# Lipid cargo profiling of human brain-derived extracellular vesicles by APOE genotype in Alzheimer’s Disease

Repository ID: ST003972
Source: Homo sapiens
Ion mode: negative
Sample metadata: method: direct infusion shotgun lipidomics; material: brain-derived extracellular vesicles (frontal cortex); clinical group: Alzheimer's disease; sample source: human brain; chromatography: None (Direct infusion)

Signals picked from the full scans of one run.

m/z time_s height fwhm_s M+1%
918.669 72 2.1e5 4 -
748.501 72 1.1e5 10 -
741.505 72 1.1e5 5 -
837.624 72 7.3e4 4 -
641.949 72 6.7e4 6 -
821.518 72 6.1e4 7 -
699.608 72 5.9e4 3 -
931.639 72 5.8e4 4 -
620.946 72 5.6e4 9 -
909.427 72 5.6e4 6 -
700.602 72 5.4e4 6 -
788.944 72 3.8e4 5 -
566.954 73 4.2e4 9 -
724.990 74 4.4e4 5 -
601.461 75 4.2e4 4 -
886.924 77 4.7e4 5 -
588.956 78 9.0e4 12 -
873.679 78 1.5e5 6 43
811.569 78 9.0e4 4 -
773.554 78 6.9e4 5 -
669.580 78 6.1e4 3 -
793.559 78 5.9e4 3 -
698.604 79 9.9e4 6 -
804.540 80 1.2e5 6 -
636.352 80 1.2e5 5 -
654.560 80 1.2e5 7 -
755.543 80 9.1e4 5 -
728.524 80 8.6e4 6 -
949.530 80 8.4e4 6 -
717.527 80 7.9e4 5 -
882.514 80 7.6e4 5 -
698.623 80 7.5e4 3 -
868.952 80 7.2e4 6 -
594.342 80 6.2e4 7 -
556.863 80 2.2e5 6 -
861.662 80 2.2e5 4 -
852.576 80 2.2e5 4 44
832.551 80 2.2e5 5 74
931.520 80 2.1e5 4 57
859.664 80 2.1e5 6 -
767.520 80 2.1e5 15 61
558.860 80 2.1e5 6 -
821.568 80 2.1e5 4 53
877.674 80 2.1e5 4 -
740.501 80 2.1e5 5 52
564.330 80 2.1e5 4 46
655.508 80 2.1e5 5 48
627.560 80 2.0e5 5 37
588.494 80 2.0e5 5 51
680.576 80 2.0e5 6 -
809.518 80 2.0e5 4 -
713.494 80 1.9e5 4 71
736.506 80 1.9e5 5 55
693.472 80 1.9e5 3 50
778.577 80 1.9e5 5 -
580.326 80 1.9e5 4 -
772.551 80 1.8e5 3 -
745.503 80 1.8e5 4 -
697.611 80 1.8e5 5 -
763.553 80 1.8e5 6 -
659.551 80 1.8e5 6 -
900.625 80 1.8e5 6 64
738.541 80 1.8e5 4 -
816.534 80 1.8e5 4 48
574.478 80 1.8e5 5 58
601.499 80 1.7e5 4 -
631.544 80 1.7e5 4 -
812.582 80 1.7e5 4 49
710.623 80 1.7e5 6 -
930.635 80 1.7e5 3 -
744.519 80 1.6e5 3 -
670.592 80 1.6e5 6 -
833.519 80 1.6e5 4 -
933.536 80 1.6e5 4 60
631.488 80 1.6e5 7 47
913.582 80 1.5e5 5 -
556.317 80 1.5e5 5 -
810.567 80 1.5e5 4 -
780.569 80 1.5e5 6 -
806.532 80 1.5e5 6 -
651.476 80 1.4e5 2 -
725.495 80 1.4e5 4 107
795.519 80 1.4e5 4 -
850.648 80 1.4e5 4 -
758.934 80 1.4e5 3 -
791.542 80 1.4e5 12 -
798.564 80 1.4e5 3 -
821.632 80 1.3e5 5 -
820.514 80 1.3e5 4 -
607.362 80 1.3e5 4 -
821.535 80 1.3e5 5 -
658.239 80 1.3e5 4 -
617.948 80 1.3e5 20 -
563.336 80 1.3e5 4 -
807.503 80 1.3e5 5 -
858.626 80 1.3e5 5 50
582.284 80 1.2e5 3 -
717.942 80 1.2e5 17 -
619.416 80 1.2e5 5 -
558.284 80 1.2e5 4 -
819.520 80 1.2e5 5 -
712.487 80 1.2e5 4 -
562.315 80 1.2e5 5 -
659.520 80 1.1e5 4 -
798.531 80 1.1e5 4 -
973.839 80 1.1e5 4 -
780.534 80 1.1e5 17 -
684.946 80 1.1e5 4 -
795.597 80 1.1e5 5 -
754.577 80 1.1e5 6 -
769.503 80 1.1e5 5 -
818.489 80 1.1e5 7 -
681.524 80 1.0e5 8 -
727.529 80 1.0e5 4 -
643.555 80 1.0e5 4 -
651.388 80 1.0e5 6 -
624.955 80 1.0e5 21 -
601.323 80 1.0e5 6 -
721.504 80 1.0e5 4 -
797.534 80 1.0e5 3 -
729.564 80 1.0e5 16 -
631.509 80 9.9e4 17 -
727.492 80 9.8e4 5 -
690.946 80 9.4e4 15 -
752.501 80 9.3e4 6 -
556.305 80 9.2e4 5 -
803.582 80 9.1e4 5 -
800.509 80 9.1e4 6 -
757.503 80 9.1e4 6 -
680.958 80 9.1e4 5 -
708.438 80 8.6e4 4 -
856.536 80 8.6e4 12 -
901.547 80 8.6e4 5 -
622.373 80 8.6e4 3 -
817.936 80 8.3e4 4 -
790.940 80 8.3e4 14 -
778.517 80 8.2e4 15 -
840.534 80 8.0e4 4 -
597.429 80 7.7e4 2 -
890.602 80 7.6e4 5 -
695.414 80 7.4e4 14 -
850.931 80 7.4e4 6 -
564.294 80 6.9e4 5 -
959.927 80 6.8e4 7 -
627.532 80 6.6e4 7 -
793.439 81 1.5e5 6 -
634.949 81 1.4e5 3 -
745.559 81 1.2e5 6 -
739.534 81 1.2e5 5 -
880.499 81 1.1e5 6 -
823.531 81 9.2e4 4 -
828.577 81 8.8e4 7 -
577.456 81 8.2e4 16 -
810.440 81 8.2e4 6 -
830.520 81 7.8e4 4 -
608.953 81 7.8e4 17 -
846.622 81 7.7e4 6 -
602.530 81 7.0e4 7 -
804.939 83 4.1e4 3 -
727.005 85 1.8e5 7 -
909.931 85 1.3e5 7 -
844.608 85 1.1e5 13 -
743.543 85 1.1e5 11 -
558.956 85 8.4e4 16 -
630.207 85 8.4e4 9 -
818.550 85 7.0e4 18 -
811.570 85 5.8e4 4 -
604.951 86 6.8e4 5 -
694.475 86 6.4e4 3 -
992.925 86 2.0e5 7 -
693.445 86 1.9e5 7 -
808.932 86 1.9e5 8 -
643.448 86 1.8e5 10 -
716.524 86 1.7e5 9 -
743.442 86 1.6e5 9 -
584.952 86 1.6e5 13 -
667.945 86 1.5e5 7 -
941.921 86 1.4e5 7 -
660.449 86 1.4e5 8 -
767.939 86 1.3e5 12 -
750.937 86 1.0e5 11 -
800.934 86 1.0e5 6 -
708.937 86 9.8e4 15 -
773.554 86 9.7e4 4 -
737.492 86 9.4e4 9 -
748.501 86 9.4e4 5 -
676.444 86 8.9e4 11 -
728.906 86 8.4e4 7 -
890.933 86 8.3e4 13 -
742.498 86 8.1e4 14 -
778.903 86 7.9e4 6 -
746.508 86 7.7e4 5 -
591.952 86 6.5e4 4 -
826.490 86 5.1e4 8 -
863.613 87 1.7e5 7 -
930.635 87 1.7e5 7 -
776.438 87 1.5e5 7 102
760.552 87 1.5e5 8 52
865.574 87 1.3e5 7 -
903.609 87 1.3e5 8 -
